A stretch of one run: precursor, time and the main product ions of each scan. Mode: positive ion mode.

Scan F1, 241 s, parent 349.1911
strong (>30%): 239.1299 259.0988
medium (5-30%): 107.0604 223.0969 238.1222 252.1364 253.1480 254.1489 258.0912 260.1017

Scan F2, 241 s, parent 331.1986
strong (>30%): 119.0562 133.0727 145.0718 187.1275 215.1234 219.0759 247.1039 313.1520 314.1185 329.1925

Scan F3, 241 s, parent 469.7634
strong (>30%): 133.0863 144.0763 155.0973 177.1118 447.2383
medium (5-30%): 196.0850 221.1351 243.1190 300.0766 321.1179

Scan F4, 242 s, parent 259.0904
strong (>30%): 98.9744 109.0982 157.0760 162.0789 172.1005 173.1080 213.0990 215.1196 216.1236 243.1825

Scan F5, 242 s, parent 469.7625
strong (>30%): 111.0419 119.0566 133.0835 144.0788 177.1127 254.1378 285.0783 301.1075 307.1311 469.7567

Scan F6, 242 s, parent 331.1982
strong (>30%): 119.0589 131.0623 173.1082 187.1249 197.1092 215.1185 329.1907
medium (5-30%): 216.1223 287.1697 329.1459

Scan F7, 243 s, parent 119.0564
strong (>30%): 119.0593
medium (5-30%): 92.0458 102.9630

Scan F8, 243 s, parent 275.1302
strong (>30%): 119.0590 146.0824 171.0915 172.0994 173.1074 257.1682
medium (5-30%): 132.0650 145.0751 159.0925 245.1674

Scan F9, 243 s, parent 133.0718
strong (>30%): 92.0475 104.0487 118.0495
medium (5-30%): 99.9763 103.0114 105.0580 106.0654 114.8715 130.9005 131.0604

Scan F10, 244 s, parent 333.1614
strong (>30%): 131.0607 187.1236 215.1216 331.2099
medium (5-30%): 119.0600 133.0774 135.0326 172.1020 173.1076 185.0768

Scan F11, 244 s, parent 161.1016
strong (>30%): 131.0604 132.0677 159.0916
medium (5-30%): 104.0497 117.0558 118.0644 119.0577 133.0703 145.0773 158.0837

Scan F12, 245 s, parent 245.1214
strong (>30%): 119.0606 171.0906 187.1230 215.1196
medium (5-30%): 131.0611 132.0670 172.0979 185.1086 197.1055 229.1709

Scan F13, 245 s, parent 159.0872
strong (>30%): 118.0630 131.0593 132.0682 133.0742
medium (5-30%): 117.0598 119.0608 143.0608 144.0664 145.0743 156.0656

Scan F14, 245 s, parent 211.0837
strong (>30%): 123.0794 137.0958 139.1131 168.0648 184.0885 194.0714 197.1100
medium (5-30%): 91.0538 119.0618 130.9628

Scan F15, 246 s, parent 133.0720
strong (>30%): 92.0483 118.0498 131.0621
medium (5-30%): 87.8863 93.0564 93.9303 105.0642 110.9874 114.8883 119.0634

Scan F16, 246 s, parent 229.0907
strong (>30%): 121.0999 123.0811 168.0686 169.0759 183.0921 184.1000 211.0862
medium (5-30%): 105.0705 145.1015 149.0969

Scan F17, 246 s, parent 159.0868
strong (>30%): 118.0633 131.0613 132.0684
medium (5-30%): 117.0585 119.0652 133.0743 143.0626 144.0689 145.0738 146.0862

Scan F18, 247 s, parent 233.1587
strong (>30%): 131.0610 132.0687 145.0768 215.1558
medium (5-30%): 133.0739 158.0840 159.0924 171.0926 172.0985 216.1579

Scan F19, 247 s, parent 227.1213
strong (>30%): 121.1010 123.0803
medium (5-30%): 105.0696 145.1010 149.0971 163.1135 169.0777 183.0927 184.1014 211.0889

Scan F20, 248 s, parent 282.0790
strong (>30%): 212.0823
medium (5-30%): 167.0604 183.0820 184.0898 185.0686 213.0856 224.0834 236.0902 240.0837 264.0754

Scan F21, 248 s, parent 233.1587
strong (>30%): 131.0608 132.0685 215.1554
medium (5-30%): 133.0732 145.0761 158.0862 159.0907 171.0932 172.1008 216.1585

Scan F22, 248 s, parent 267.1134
strong (>30%): 203.1046 209.0795 249.1118
medium (5-30%): 123.0792 179.1044 191.0711 204.1093 231.0993 247.0697 250.1149

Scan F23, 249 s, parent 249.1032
strong (>30%): 131.0596 203.1042 247.0996
medium (5-30%): 119.0600 132.0691 145.0768 168.0710 184.0991 185.9313 187.0873

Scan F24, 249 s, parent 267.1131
strong (>30%): 119.0621 179.1051 203.1055 209.0786 231.0979 249.1115
medium (5-30%): 123.0773 180.1120 223.0884 250.1098

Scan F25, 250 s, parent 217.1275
strong (>30%): 119.0592 131.0600 132.0685 132.9590 145.0767 157.0768 158.0857 159.0924 169.0771 199.1217

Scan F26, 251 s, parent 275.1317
strong (>30%): 186.1165 229.1353
medium (5-30%): 145.0770 171.0921 172.0999 183.0918 187.1194 211.1241 213.1403 230.1383

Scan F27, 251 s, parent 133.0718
strong (>30%): 92.0489 104.0515 118.0525 131.0652
medium (5-30%): 93.0586 97.9663 105.0744 106.0715 119.0592 121.1576

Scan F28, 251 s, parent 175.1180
strong (>30%): 131.0606 132.0679
medium (5-30%): 118.0520 119.0607 133.0723 145.0746 146.0818 159.0905 173.1056
weak (<5%): 153.0234

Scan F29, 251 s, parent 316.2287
strong (>30%): 299.2133
medium (5-30%): 133.0767 147.0933 159.0963 183.0919 229.1319 257.1245 274.1068 275.0975 300.2137

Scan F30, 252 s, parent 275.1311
strong (>30%): 186.1163 211.1242 229.1347
medium (5-30%): 145.0765 171.0922 172.0992 187.1207 196.1015 213.1403 230.1390

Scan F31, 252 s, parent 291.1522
strong (>30%): 131.0608 247.0992
medium (5-30%): 145.0750 171.0953 173.1084 174.1086 198.1178 213.1345 235.0979 248.1000

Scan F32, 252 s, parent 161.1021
strong (>30%): 131.0604 132.0680
medium (5-30%): 119.0621 130.0367 133.0720 143.0623 144.0679 145.0777 146.0833 159.0901

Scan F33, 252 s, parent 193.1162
strong (>30%): 80.0719 105.0684 119.0596 128.0445 131.0604 131.9538 132.9587 134.0602 149.0834 150.0896

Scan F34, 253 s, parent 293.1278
strong (>30%): 131.0598 235.0947 247.0990
medium (5-30%): 129.0453 173.1085 186.9351 193.0861 195.0586 236.0990 248.1031

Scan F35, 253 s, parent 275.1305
strong (>30%): 171.0928 229.1337
medium (5-30%): 133.0748 145.0753 172.0995 186.1163 211.1217 213.1397 230.1353 245.1662

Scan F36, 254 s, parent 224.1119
strong (>30%): 123.0814 131.0628 149.0948 153.0210 168.0721 169.0712 182.0839 183.0901 184.0638 212.0584

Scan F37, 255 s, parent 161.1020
strong (>30%): 132.0679
medium (5-30%): 106.0695 119.0600 131.0611 132.1230 133.0707 143.0609 144.0855 145.0751 146.0806

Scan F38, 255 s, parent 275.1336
strong (>30%): 186.1172 229.1369
medium (5-30%): 171.0935 172.1008 183.0932 187.1206 196.1010 211.1248 213.1405 230.1388

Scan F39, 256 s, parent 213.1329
strong (>30%): 132.9575 142.9539 195.0871 211.0971
medium (5-30%): 114.9476 125.0964 149.0942 150.9713 184.0890 197.1060

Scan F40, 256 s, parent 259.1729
strong (>30%): 99.0816 133.0759 171.0953 241.1689
medium (5-30%): 98.9743 169.0738 180.0923 185.1081 196.1024 197.1080

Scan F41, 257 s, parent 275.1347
strong (>30%): 171.0935 186.1172 213.1406 229.1371
medium (5-30%): 172.1009 183.0934 187.1207 196.1010 211.1251 230.1389

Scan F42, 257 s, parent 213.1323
strong (>30%): 132.9587 150.9728 183.0913 211.0980 213.1344
medium (5-30%): 121.1050 132.0688 142.9519 184.0911 196.0811

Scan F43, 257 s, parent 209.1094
strong (>30%): 91.0387 105.0683 123.0810 132.0647 143.0609 167.0580 167.1129 181.0783 194.0753 195.0327

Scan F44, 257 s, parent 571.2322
strong (>30%): 235.1214 279.1092 297.1221
medium (5-30%): 147.0847 236.1256 253.1319 275.1379 280.1154 295.1503 298.1246

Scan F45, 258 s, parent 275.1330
strong (>30%): 186.1169 229.1359
medium (5-30%): 171.0930 172.1002 196.1011 211.1247 213.1403 230.1387
weak (<5%): 183.0926 187.1203

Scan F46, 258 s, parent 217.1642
strong (>30%): 132.0687 145.0766
medium (5-30%): 119.0600 131.0609 132.9589 133.0723 146.0848 159.0898 161.1079
weak (<5%): 147.0889

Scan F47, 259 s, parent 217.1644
strong (>30%): 132.0687 145.0774
medium (5-30%): 131.0606 132.9601 133.0745 157.0779 158.0842 159.0897 169.0768 173.1078

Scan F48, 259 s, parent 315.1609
strong (>30%): 123.0803 131.0593 146.0869 173.0743 197.1095 217.0988 225.1379 239.1210 240.1274 297.1596

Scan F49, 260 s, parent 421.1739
strong (>30%): 131.0599 203.1177 273.1238
medium (5-30%): 132.0640 145.0753 204.1238 215.1175 231.1173 237.1533 274.1256

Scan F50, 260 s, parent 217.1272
strong (>30%): 159.0921 199.1240
medium (5-30%): 132.0686 145.0765 157.0760 158.0838 169.0759 173.1081 183.0925 184.0996

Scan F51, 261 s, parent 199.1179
strong (>30%): 98.9735 123.0809 157.0757 158.0839 169.0763
medium (5-30%): 143.0624 156.0690 159.0947 168.0658 183.0961

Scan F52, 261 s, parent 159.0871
strong (>30%): 98.9734 131.0600 132.0689 143.0607 146.0579 146.0847 159.0892
medium (5-30%): 104.0536 145.0777 157.0744

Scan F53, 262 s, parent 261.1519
strong (>30%): 98.9746 133.0760 145.0746 146.0846 159.0917 171.0905 173.1090 175.0881 243.1493 259.1475

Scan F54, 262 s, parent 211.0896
strong (>30%): 119.0688 131.0613 148.9768 157.0794 170.0785 182.0892 184.0837 185.1095 194.0711 203.1193

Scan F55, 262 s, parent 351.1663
strong (>30%): 253.1064 293.1361
medium (5-30%): 110.0780 119.0598 121.0655 147.0955 163.0685 171.0993 195.0650 294.1401

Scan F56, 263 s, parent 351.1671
strong (>30%): 131.0555 177.1047 195.0633 253.1054 261.1111 293.1342
medium (5-30%): 227.0712 260.0982 331.1810 337.1833

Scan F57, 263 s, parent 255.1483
strong (>30%): 123.0831 131.9497 132.9589 133.0730 142.9535 145.0742 173.9603 197.0208 197.1066 212.1125

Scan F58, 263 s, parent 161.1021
strong (>30%): 131.0602 132.0682
medium (5-30%): 119.0618 133.0669 143.0626 144.0778 145.0785 146.0841 158.0754 159.0940

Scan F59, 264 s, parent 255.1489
strong (>30%): 114.9456 119.0820 123.0814 132.0696 132.9592 142.9533 145.0738 173.9610 191.9746 197.1058

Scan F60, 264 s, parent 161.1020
strong (>30%): 131.0600 132.0684 145.0777
medium (5-30%): 104.0484 118.0408 119.0599 119.0880 120.0634 133.0751 159.0882

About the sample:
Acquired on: impact
Method: injection 10 uL
Material: sea spray aerosol
Extract: aerosol headspace collection
Data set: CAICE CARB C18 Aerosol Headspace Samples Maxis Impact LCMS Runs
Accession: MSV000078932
